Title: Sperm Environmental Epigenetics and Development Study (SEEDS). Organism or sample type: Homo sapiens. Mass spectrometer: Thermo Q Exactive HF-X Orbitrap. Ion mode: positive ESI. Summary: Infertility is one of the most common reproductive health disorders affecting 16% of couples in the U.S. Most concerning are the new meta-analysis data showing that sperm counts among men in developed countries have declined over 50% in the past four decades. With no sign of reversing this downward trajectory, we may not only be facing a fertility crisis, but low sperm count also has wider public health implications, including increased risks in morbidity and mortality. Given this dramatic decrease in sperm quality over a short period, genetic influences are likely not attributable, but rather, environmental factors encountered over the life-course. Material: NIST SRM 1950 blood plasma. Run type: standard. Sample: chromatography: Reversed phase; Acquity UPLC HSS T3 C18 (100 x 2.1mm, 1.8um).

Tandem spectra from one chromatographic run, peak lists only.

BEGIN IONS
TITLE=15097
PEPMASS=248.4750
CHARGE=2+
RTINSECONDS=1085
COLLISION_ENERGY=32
52.0181 13
58.5902 12
96.9379 23
99.0435 28
115.0748 15
132.9578 13
146.9749 36
147.9901 35
159.0649 64
160.0975 15
186.0053 27
188.0235 40
189.0077 25
206.0335 21
216.0179 15
217.0137 27
220.4448 35
220.9446 15
227.4520 100
227.9512 39
233.1535 35
234.0273 40
235.0140 15
236.4580 62
236.9569 21
289.9182 22
359.3860 13
END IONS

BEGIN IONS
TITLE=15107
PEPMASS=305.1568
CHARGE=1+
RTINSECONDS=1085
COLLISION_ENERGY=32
51.9404 8
67.9351 15
68.9428 2
84.9376 4
102.9490 4
183.8560 2
184.8636 3
200.8569 2
201.8656 16
202.8733 41
203.8798 12
204.8822 2
216.8893 7
217.8559 4
218.8682 48
219.8754 18
220.8840 64
221.8845 6
230.8666 5
232.8817 4
234.8990 10
236.8776 2
242.9050 8
272.9521 3
290.9622 16
305.1576 100
END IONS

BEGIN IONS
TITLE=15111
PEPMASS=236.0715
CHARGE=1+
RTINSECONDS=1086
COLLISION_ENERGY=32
51.9402 23
67.9344 8
75.9354 11
83.9298 15
86.0968 7
89.9514 8
101.9404 7
102.9477 6
104.9480 8
105.0336 15
106.9433 14
106.9639 12
107.9615 100
108.9591 21
109.9578 5
117.9807 5
118.9427 9
119.9507 13
121.9773 8
125.9717 37
127.9674 14
130.9427 19
144.9599 8
146.0105 9
147.9886 6
174.0061 85
176.0221 45
181.9273 9
189.9575 18
190.0394 7
193.9995 11
198.9293 9
207.9667 27
208.0455 13
221.9539 14
222.0301 9
END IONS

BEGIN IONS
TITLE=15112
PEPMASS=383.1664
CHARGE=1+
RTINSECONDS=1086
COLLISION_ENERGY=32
55.9349 11
56.9423 3
70.9574 5
72.9371 13
90.9477 6
91.0536 5
105.0698 3
126.9834 5
128.9627 4
132.8302 2
144.9945 3
150.9838 3
154.9770 3
155.0090 2
164.9989 3
165.9707 4
178.9797 14
179.0081 2
184.0733 6
189.0359 3
192.9929 5
202.8732 3
207.0108 3
213.0290 5
225.0253 3
227.0483 6
237.0266 2
291.7407 2
302.7522 2
322.9507 4
351.2155 4
381.1480 12
383.1658 100
END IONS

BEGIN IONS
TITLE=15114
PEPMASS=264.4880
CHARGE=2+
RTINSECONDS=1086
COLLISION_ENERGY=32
57.9350 7
72.9372 4
74.9370 8
96.9374 8
99.0799 4
106.9585 4
114.9478 5
128.9634 7
146.9740 17
203.8823 5
206.8674 4
208.8818 5
209.8768 7
210.8800 10
211.4389 4
218.4470 5
218.9535 4
220.4435 21
220.9431 7
224.8766 3
225.4551 3
226.9549 5
227.4514 100
227.9523 36
229.4489 12
229.9515 5
234.4588 42
234.9588 15
236.4571 46
236.9562 16
241.8589 5
243.4646 21
243.9651 7
249.8683 4
271.9095 5
289.9185 15
END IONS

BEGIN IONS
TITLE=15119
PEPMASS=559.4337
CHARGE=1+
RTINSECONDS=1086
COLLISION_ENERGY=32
51.8469 3
62.1551 3
64.3905 3
162.7863 3
302.8062 4
559.4388 100
END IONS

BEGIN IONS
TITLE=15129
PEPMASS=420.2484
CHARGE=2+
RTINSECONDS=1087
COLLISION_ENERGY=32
71.0731 5
71.0856 4
86.0964 56
95.0853 4
104.1070 3
125.0002 19
131.0002 5
140.9839 6
155.9614 10
157.0163 4
163.0156 22
168.9695 3
169.9780 5
174.9902 4
177.0217 3
181.0239 7
184.0734 52
185.0120 4
189.0051 5
190.0019 6
211.0261 5
212.0256 4
223.0257 6
224.0262 3
229.0372 4
360.1563 3
361.1673 6
362.1654 19
363.1657 4
420.2517 3
478.3292 100
479.3324 21
526.3319 7
END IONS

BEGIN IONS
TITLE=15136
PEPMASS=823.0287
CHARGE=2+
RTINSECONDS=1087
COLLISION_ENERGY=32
119.0862 5
125.0000 28
146.9815 4
162.9562 4
163.0154 20
181.0264 9
184.0735 89
313.2722 10
363.9833 11
419.2579 7
478.3288 100
479.3309 18
496.2365 20
497.2393 9
502.3320 14
526.3298 82
527.3330 17
528.3450 18
550.3295 57
551.3329 16
599.5059 16
600.5154 5
623.5061 10
625.5084 5
639.4907 7
754.5300 5
763.4687 20
838.4921 4
839.4872 4
863.4858 4
1094.7074 5
1095.7191 6
1118.7490 8
1119.7184 6
1166.7155 5
1167.7102 6
END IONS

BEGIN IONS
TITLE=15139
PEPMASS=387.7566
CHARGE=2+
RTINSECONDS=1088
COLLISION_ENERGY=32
86.0965 38
184.0735 100
190.8779 31
307.7245 34
350.4099 36
378.7386 42
END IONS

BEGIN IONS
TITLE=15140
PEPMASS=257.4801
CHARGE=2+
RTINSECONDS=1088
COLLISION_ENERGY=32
67.9352 9
68.2684 7
87.0812 9
108.0368 7
125.0268 41
140.0680 20
166.9455 15
180.9615 70
182.9404 10
194.9751 41
196.9559 64
199.8740 13
200.8979 10
202.8866 46
203.8821 12
210.9723 100
214.9682 17
216.8755 13
217.8815 29
218.8835 36
219.8793 15
220.4509 10
220.8893 9
224.9873 23
227.4531 19
236.4584 18
242.9920 11
302.8174 12
491.7290 8
END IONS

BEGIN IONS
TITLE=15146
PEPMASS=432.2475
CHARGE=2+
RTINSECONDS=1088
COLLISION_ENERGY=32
63.6259 9
75.6337 9
86.0965 91
95.0852 12
97.0681 10
103.4772 10
104.1076 15
125.0001 31
154.5210 22
163.0158 27
175.1131 9
184.0738 94
189.0075 15
191.0018 10
240.1005 13
287.8192 10
295.0242 10
302.8095 15
313.2743 17
323.1687 11
335.1705 19
361.1854 19
478.3291 100
479.3372 18
502.3320 27
528.3492 16
END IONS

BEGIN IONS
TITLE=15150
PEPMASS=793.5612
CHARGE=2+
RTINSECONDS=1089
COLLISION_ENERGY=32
125.0001 8
146.9819 13
184.0735 100
185.0768 4
478.3282 5
526.3300 12
621.4851 17
622.4895 7
745.4768 11
746.4746 5
782.5703 12
783.5739 5
793.5580 4
804.5504 20
805.5528 11
END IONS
